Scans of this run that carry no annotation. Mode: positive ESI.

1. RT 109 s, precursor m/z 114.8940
TALL (>50%) at m/z 96.0807, 79.0541, 74.0963, 72.0807.
MEDIUM (15-50%) at m/z 97.0647, 91.0571, 82.0756, 63.9440, 58.9909, 57.0053.

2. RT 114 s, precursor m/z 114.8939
TALL (>50%) at m/z 79.0540, 72.0807.
MEDIUM (15-50%) at m/z 97.0645, 96.0807, 93.0437, 74.0964, 74.0599, 69.0697, 69.0428.

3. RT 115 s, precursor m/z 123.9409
TALL (>50%) at m/z 83.0602.
MEDIUM (15-50%) at m/z 82.0526.

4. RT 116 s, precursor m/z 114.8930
TALL (>50%) at m/z 96.0809, 79.0541, 72.0806.
MEDIUM (15-50%) at m/z 74.0963, 69.0698, 65.0659.

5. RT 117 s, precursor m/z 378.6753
TALL (>50%) at m/z 112.8957.
MEDIUM (15-50%) at m/z 114.8931.
SHORT (<15%) at m/z 297.0429, 249.0216, 245.2461, 171.0791, 130.9660, 109.0120, 63.9685, 56.0110.

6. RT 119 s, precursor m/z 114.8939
TALL (>50%) at m/z 96.0807, 79.0540, 72.0807.
MEDIUM (15-50%) at m/z 114.8928, 54.9086.

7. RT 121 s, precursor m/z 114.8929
TALL (>50%) at m/z 96.0806, 79.0540, 72.0807, 69.0698.
MEDIUM (15-50%) at m/z 114.8928, 74.0962.

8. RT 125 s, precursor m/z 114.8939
TALL (>50%) at m/z 79.0541, 72.0807, 69.0698.
MEDIUM (15-50%) at m/z 114.8930, 96.0808, 80.0575.

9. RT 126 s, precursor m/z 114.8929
TALL (>50%) at m/z 96.0807, 79.0541, 72.0807.
MEDIUM (15-50%) at m/z 97.0647, 85.9301, 74.0964, 69.0698.

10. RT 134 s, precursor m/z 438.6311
TALL (>50%) at m/z 112.8957.
MEDIUM (15-50%) at m/z 114.8930.
SHORT (<15%) at m/z 279.8849, 246.7836, 239.1494, 181.8924, 140.8878, 130.0319, 98.9194, 89.0599, 71.0425, 60.9024.

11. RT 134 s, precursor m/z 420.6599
TALL (>50%) at m/z 112.8957.
MEDIUM (15-50%) at m/z 114.8929.
SHORT (<15%) at m/z 384.4359, 321.9615, 298.3427, 108.0699, 97.0329, 96.1225, 79.9259, 51.0295.

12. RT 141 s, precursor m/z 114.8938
TALL (>50%) at m/z 96.0807, 79.0542, 72.0806.
MEDIUM (15-50%) at m/z 114.8932, 97.0646, 82.0561, 74.0965, 71.1001, 70.0649, 69.0698.

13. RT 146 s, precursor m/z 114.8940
TALL (>50%) at m/z 79.0541, 74.0963, 72.0807, 69.0698.
MEDIUM (15-50%) at m/z 75.8719, 64.0275, 60.9872.

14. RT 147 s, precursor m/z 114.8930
TALL (>50%) at m/z 79.0540, 72.0807.
MEDIUM (15-50%) at m/z 97.0648, 96.0807, 91.0318, 70.9828, 54.9742.

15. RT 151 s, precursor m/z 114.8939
TALL (>50%) at m/z 96.0806, 79.0541, 72.0807.
MEDIUM (15-50%) at m/z 114.8932, 70.9874, 69.0697, 68.9513, 54.9327.

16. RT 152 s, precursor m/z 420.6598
TALL (>50%) at m/z 112.8957.
MEDIUM (15-50%) at m/z 114.8928.
SHORT (<15%) at m/z 317.8802, 296.9018, 262.7865, 170.2145, 152.9183, 137.9802, 96.9219, 81.9151, 67.0910.

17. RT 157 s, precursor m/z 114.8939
TALL (>50%) at m/z 79.0541, 74.0964, 72.0807.
MEDIUM (15-50%) at m/z 114.8929, 57.0109.

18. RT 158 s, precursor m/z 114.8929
TALL (>50%) at m/z 79.0540, 74.0965, 72.0807, 69.0698.
MEDIUM (15-50%) at m/z 114.8929, 106.9550, 97.0645, 96.0807, 92.0074, 70.0649.

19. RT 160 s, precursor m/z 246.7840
TALL (>50%) at m/z 205.0679.
MEDIUM (15-50%) at m/z 114.8931, 112.8957.
SHORT (<15%) at m/z 206.0715, 84.9006, 61.9090, 56.9287.

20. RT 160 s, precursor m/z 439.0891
TALL (>50%) at m/z 403.1119, 239.0432, 112.8957.
MEDIUM (15-50%) at m/z 221.0323, 114.8930, 98.9752.
SHORT (<15%) at m/z 439.0858, 415.2909, 411.8317, 281.0535, 275.0202, 257.0092, 246.7846, 179.0222, 173.0117, 161.0117, 158.9962, 148.8572, 148.8196, 148.8118, 51.9226.

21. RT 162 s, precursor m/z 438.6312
TALL (>50%) at m/z 403.1113, 114.8930, 112.8957.
MEDIUM (15-50%) at m/z 239.0434, 221.0328.
SHORT (<15%) at m/z 275.0189, 246.7840, 217.8930, 205.0673, 196.8367, 179.0220, 172.8511, 116.8904, 98.9752, 97.9130.

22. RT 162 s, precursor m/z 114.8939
TALL (>50%) at m/z 96.0805, 79.0541, 72.0806, 69.0698.
MEDIUM (15-50%) at m/z 98.9267, 97.0840, 51.9832.

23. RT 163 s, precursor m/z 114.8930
TALL (>50%) at m/z 96.0808, 79.0541, 72.0808.
MEDIUM (15-50%) at m/z 114.8932, 97.9636, 80.0576, 74.0598, 69.0698, 61.8969.

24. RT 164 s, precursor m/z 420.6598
TALL (>50%) at m/z 112.8957.
MEDIUM (15-50%) at m/z 114.8929.
SHORT (<15%) at m/z 317.8258, 298.7670, 220.1173, 156.1165, 137.0185, 124.0220, 96.9219, 80.8695, 71.9322, 56.0565.

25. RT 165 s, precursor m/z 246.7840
TALL (>50%) at m/z 205.0678, 112.8956.
MEDIUM (15-50%) at m/z 206.0712, 114.8928.
SHORT (<15%) at m/z 226.9707, 194.9270, 188.7766, 158.8265, 152.1766, 128.0280, 115.1412, 99.0425, 58.0046, 54.9727.

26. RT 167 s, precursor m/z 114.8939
TALL (>50%) at m/z 96.0805, 79.0542, 72.0807, 69.0698.
MEDIUM (15-50%) at m/z 77.9538, 74.0598, 63.0480.

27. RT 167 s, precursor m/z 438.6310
TALL (>50%) at m/z 403.1117, 114.8928, 112.8957.
MEDIUM (15-50%) at m/z 239.0428, 221.0328, 98.9751.
SHORT (<15%) at m/z 246.7835, 185.8334, 179.8669, 161.0121, 58.9359.

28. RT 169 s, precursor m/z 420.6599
TALL (>50%) at m/z 112.8957.
MEDIUM (15-50%) at m/z 114.8929.
SHORT (<15%) at m/z 320.1496, 312.3535, 310.0161, 220.9989, 215.0144, 166.1543, 96.9217, 87.9214, 85.9312, 81.0949, 60.0801.

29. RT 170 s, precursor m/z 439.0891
TALL (>50%) at m/z 403.1116, 112.8958.
MEDIUM (15-50%) at m/z 239.0435, 221.0327, 114.8931.
SHORT (<15%) at m/z 439.0881, 281.0539, 275.0197, 264.9688, 257.0096, 179.0226, 161.0121, 158.9961, 98.9753, 56.9647.

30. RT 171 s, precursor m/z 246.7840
TALL (>50%) at m/z 205.0679.
MEDIUM (15-50%) at m/z 114.8930, 112.8957.
SHORT (<15%) at m/z 206.0710, 141.1383, 84.8868, 83.0254, 65.9360.

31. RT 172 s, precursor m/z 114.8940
TALL (>50%) at m/z 79.0541, 72.0808.
MEDIUM (15-50%) at m/z 114.8931, 97.0646, 96.0806, 74.0963, 69.0697.

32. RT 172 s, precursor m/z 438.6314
TALL (>50%) at m/z 403.1111, 114.8930, 112.8957.
MEDIUM (15-50%) at m/z 239.0434, 221.0326, 98.9751.
SHORT (<15%) at m/z 257.0092, 246.7838, 205.0681, 198.8630, 158.9963, 111.9347, 71.0038.

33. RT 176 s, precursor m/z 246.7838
TALL (>50%) at m/z 205.0678.
MEDIUM (15-50%) at m/z 114.8929, 112.8958.
SHORT (<15%) at m/z 236.7416, 230.0037, 206.0714, 158.8185, 126.1043, 106.0239, 106.0199, 86.9014, 61.9042, 58.9061.

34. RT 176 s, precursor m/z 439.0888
TALL (>50%) at m/z 403.1120.
MEDIUM (15-50%) at m/z 239.0433, 221.0324, 114.8929, 112.8956, 98.9755.
SHORT (<15%) at m/z 275.0204, 262.0588, 257.0094, 246.7837, 205.0682, 179.0227, 161.0117, 158.9962, 139.9144, 131.1698, 74.0766, 52.9581, 51.0111.

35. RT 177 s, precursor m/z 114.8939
TALL (>50%) at m/z 96.0805, 79.0542, 72.0807.
MEDIUM (15-50%) at m/z 114.8929, 104.8635, 97.0648, 69.0659, 55.0010.

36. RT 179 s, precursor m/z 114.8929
TALL (>50%) at m/z 79.0542, 72.0806.
MEDIUM (15-50%) at m/z 96.0807, 69.0697.

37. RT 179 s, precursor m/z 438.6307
TALL (>50%) at m/z 403.1114, 114.8929, 112.8957.
MEDIUM (15-50%) at m/z 239.0434, 221.0330.
SHORT (<15%) at m/z 387.1461, 375.2230, 281.0537, 280.3030, 275.6948, 275.0202, 246.7840, 244.1789, 188.8256, 179.0220, 170.0999, 161.0118, 158.9963, 143.0018, 116.8906, 99.9748, 98.9752.

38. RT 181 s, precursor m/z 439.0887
TALL (>50%) at m/z 403.1113, 239.0431, 112.8957.
MEDIUM (15-50%) at m/z 221.0326, 161.0120, 114.8928, 98.9752.
SHORT (<15%) at m/z 420.3288, 345.2539, 320.2248, 281.0537, 275.0199, 262.0591, 257.0097, 196.2407, 194.9492, 179.0224, 170.9849, 158.9965, 116.8906.

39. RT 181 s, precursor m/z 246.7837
TALL (>50%) at m/z 205.0677.
MEDIUM (15-50%) at m/z 206.0711, 114.8928, 112.8957.
SHORT (<15%) at m/z 191.2125, 134.9080, 126.1379, 79.9297, 63.9665, 50.9243.

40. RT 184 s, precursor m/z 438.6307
TALL (>50%) at m/z 403.1122, 114.8930, 112.8957.
MEDIUM (15-50%) at m/z 239.0433, 221.0329, 98.9752.
SHORT (<15%) at m/z 407.7185, 298.0368, 281.0546, 275.0204, 257.0097, 248.7805, 246.7834, 242.8913, 205.0677, 158.9964, 131.9083, 107.8469, 69.9827, 68.9631, 64.0911, 60.0407.

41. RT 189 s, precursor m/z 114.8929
TALL (>50%) at m/z 79.0540, 72.0808.
MEDIUM (15-50%) at m/z 97.0649, 96.0805, 69.0699, 62.9731, 60.9218, 56.0287.

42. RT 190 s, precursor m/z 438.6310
TALL (>50%) at m/z 114.8931, 112.8957.
SHORT (<15%) at m/z 422.1618, 403.1113, 239.0436, 205.0678, 133.0861, 102.0926, 89.9684.

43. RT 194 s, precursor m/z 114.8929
TALL (>50%) at m/z 96.0805, 79.0540, 72.0807.
MEDIUM (15-50%) at m/z 114.8928, 77.9030, 74.0598, 69.0698, 55.9386.

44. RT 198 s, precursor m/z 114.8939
TALL (>50%) at m/z 96.0807, 79.0540, 72.0807.
MEDIUM (15-50%) at m/z 99.8543.

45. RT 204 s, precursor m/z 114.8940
TALL (>50%) at m/z 96.0808, 79.0540, 72.0807.
MEDIUM (15-50%) at m/z 74.0962, 51.9513.

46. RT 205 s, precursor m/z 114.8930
TALL (>50%) at m/z 96.0806, 79.0540, 72.0806, 69.0698.
MEDIUM (15-50%) at m/z 109.0896, 100.8892, 86.0962, 80.0576, 78.0590, 74.0963, 67.9250, 60.0398.

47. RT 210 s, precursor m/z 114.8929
TALL (>50%) at m/z 96.0806, 79.0540, 72.0806.
MEDIUM (15-50%) at m/z 114.8923, 104.0491, 74.0964, 69.0698, 68.0906.

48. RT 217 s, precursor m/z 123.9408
TALL (>50%) at m/z 83.0602, 82.0524.
MEDIUM (15-50%) at m/z 104.8906.

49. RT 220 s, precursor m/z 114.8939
TALL (>50%) at m/z 96.0808, 79.0541, 72.0806.
MEDIUM (15-50%) at m/z 80.0575, 78.9486, 78.0938, 74.0963, 69.0698, 63.9112, 54.9915.

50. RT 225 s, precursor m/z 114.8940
TALL (>50%) at m/z 96.0806, 79.0541, 72.0806, 69.0697.
MEDIUM (15-50%) at m/z 95.9793, 74.0598, 60.9422, 56.0766, 54.9554, 51.0241.

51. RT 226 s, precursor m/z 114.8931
TALL (>50%) at m/z 96.0806, 79.0540, 72.0806.
MEDIUM (15-50%) at m/z 69.0698, 62.0231.

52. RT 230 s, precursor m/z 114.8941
TALL (>50%) at m/z 96.0805, 79.0540.
MEDIUM (15-50%) at m/z 97.0840, 86.0963, 72.0807, 68.9499, 55.0067, 52.9252, 52.9056.

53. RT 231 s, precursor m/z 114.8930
TALL (>50%) at m/z 96.0808, 79.0541, 74.0599, 72.0806.
MEDIUM (15-50%) at m/z 97.0644, 74.0966, 71.0948, 54.9590, 49.9996.

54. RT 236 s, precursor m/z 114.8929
TALL (>50%) at m/z 96.0806, 79.0541, 72.0806.
MEDIUM (15-50%) at m/z 114.8928, 109.9758, 80.9674.

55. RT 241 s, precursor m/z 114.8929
TALL (>50%) at m/z 96.0807, 79.0540, 72.0807, 69.0698.
MEDIUM (15-50%) at m/z 74.0965, 64.0635, 54.9670.

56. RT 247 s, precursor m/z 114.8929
TALL (>50%) at m/z 96.0808, 79.0541, 72.0806.

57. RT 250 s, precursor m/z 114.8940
TALL (>50%) at m/z 79.0540, 72.0807.
MEDIUM (15-50%) at m/z 96.0807, 69.0699, 55.9084, 52.9705, 50.9453.

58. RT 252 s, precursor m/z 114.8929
TALL (>50%) at m/z 79.0540.
MEDIUM (15-50%) at m/z 80.0576, 74.0963, 72.0806, 69.0697.

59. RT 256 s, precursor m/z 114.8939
TALL (>50%) at m/z 96.0806, 79.0540, 72.0806, 69.0698.
MEDIUM (15-50%) at m/z 75.0041, 74.0598, 58.0288, 57.0768.

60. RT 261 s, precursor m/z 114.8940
TALL (>50%) at m/z 79.0540, 72.0806.
MEDIUM (15-50%) at m/z 96.0808, 86.0662.

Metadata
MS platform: Thermo Fusion
Material: metabolite standards
Method: positive ion mode
Run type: standard
Title: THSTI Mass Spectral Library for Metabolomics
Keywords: metabolomics, standards
